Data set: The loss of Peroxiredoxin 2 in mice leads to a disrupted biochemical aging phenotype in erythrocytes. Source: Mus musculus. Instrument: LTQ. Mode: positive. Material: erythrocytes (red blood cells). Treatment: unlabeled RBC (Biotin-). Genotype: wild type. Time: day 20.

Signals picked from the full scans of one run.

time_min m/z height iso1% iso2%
0.65 848.7 1.8e4 - -
0.65 778.2 1.8e4 - -
0.65 317.0 1.7e4 - -
0.65 584.6 1.6e4 - -
0.65 804.1 1.5e4 - -
0.65 670.9 1.4e4 - -
0.65 484.8 1.4e4 - -
0.65 641.6 1.4e4 - -
0.65 807.8 1.4e4 - -
0.65 676.1 1.3e4 - -
0.65 569.7 1.3e4 - -
0.65 669.7 1.2e4 - -
0.65 721.6 1.2e4 - -
0.65 521.6 1.2e4 - -
0.65 619.9 1.1e4 - -
0.65 504.6 1.1e4 - -
0.65 399.1 8.1e4 - -
0.65 246.2 5.6e4 25 -
0.65 197.1 4.5e4 - -
0.65 253.1 3.6e4 - -
0.65 166.2 3.5e4 - -
0.65 128.1 3.3e4 - -
0.65 161.2 3.2e4 - -
0.65 254.1 2.4e4 - -
0.65 265.1 2.3e4 - -
0.65 165.2 2.2e4 - -
0.65 541.7 2.1e4 29 -
0.65 178.1 1.8e4 - -
0.65 558.8 1.6e4 - -
0.65 420.8 1.5e4 - -
0.65 458.7 1.5e4 - -
0.65 389.0 1.4e4 - -
0.65 485.8 1.3e4 - -
0.65 489.8 1.3e4 - -
0.65 453.7 1.3e4 - -
0.65 249.1 1.2e4 - -
0.65 568.7 1.1e4 - -
0.65 240.2 1.1e4 - -
0.66 156.1 5.2e4 - -
0.66 143.1 4.9e4 - -
0.66 172.1 4.9e4 - -
0.66 292.9 4.7e4 - -
0.66 186.1 4.2e4 - -
0.66 267.1 2.3e4 - -
0.66 392.0 1.7e4 - -
0.66 241.2 1.6e4 - -
0.66 336.3 1.4e4 - -
0.66 448.7 1.3e4 - -
0.66 291.8 1.3e4 - -
0.66 280.2 1.2e4 - -
0.66 330.1 1.2e4 - -
0.66 347.2 1.1e4 - -
0.66 488.7 1.1e4 - -
0.66 126.1 8.8e4 - -
0.66 216.1 4.2e4 - -
0.66 309.1 3.8e4 - -
0.66 308.0 3.5e4 - -
0.66 283.0 2.1e4 - -
0.66 323.4 2.0e4 - -
0.66 263.1 2.0e4 - -
0.66 142.1 1.9e4 - -
0.66 298.9 1.7e4 - -
0.66 160.2 1.7e4 - -
0.66 346.1 1.6e4 - -
0.66 320.2 1.2e4 - -
0.66 469.9 1.1e4 - -
0.67 277.1 7.6e4 - -
0.67 99.2 7.0e4 - -
0.67 117.0 6.0e4 - -
0.67 225.1 4.6e4 - -
0.67 383.8 4.3e4 - -
0.67 228.1 3.9e4 - -
0.67 313.0 3.8e4 21 -
0.67 320.9 3.7e4 - -
0.67 306.9 3.4e4 - -
0.67 224.0 2.5e4 - -
0.67 212.2 1.9e4 - -
0.67 303.0 1.7e4 - -
0.67 413.7 1.5e4 - -
0.68 184.1 7.9e4 - -
0.68 261.0 7.2e4 - -
0.68 268.1 6.6e4 - -
0.68 131.1 5.2e4 - -
0.68 334.7 1.7e4 - -
0.68 447.9 1.7e4 - -
0.68 471.1 1.6e4 - -
0.68 273.1 1.1e4 - -
0.68 394.4 5.9e4 - -
0.68 355.1 4.9e4 - -
0.68 471.7 3.2e4 - -
0.68 130.3 2.7e4 - -
0.68 372.8 2.4e4 - -
0.68 371.1 1.7e4 - -
0.68 419.1 1.2e4 - -
0.68 232.2 1.1e4 - -
0.69 219.2 4.8e4 - -
0.69 173.1 4.0e4 - -
0.69 251.1 2.8e4 - -
0.69 193.1 2.8e4 - -
0.69 360.0 2.6e4 - -
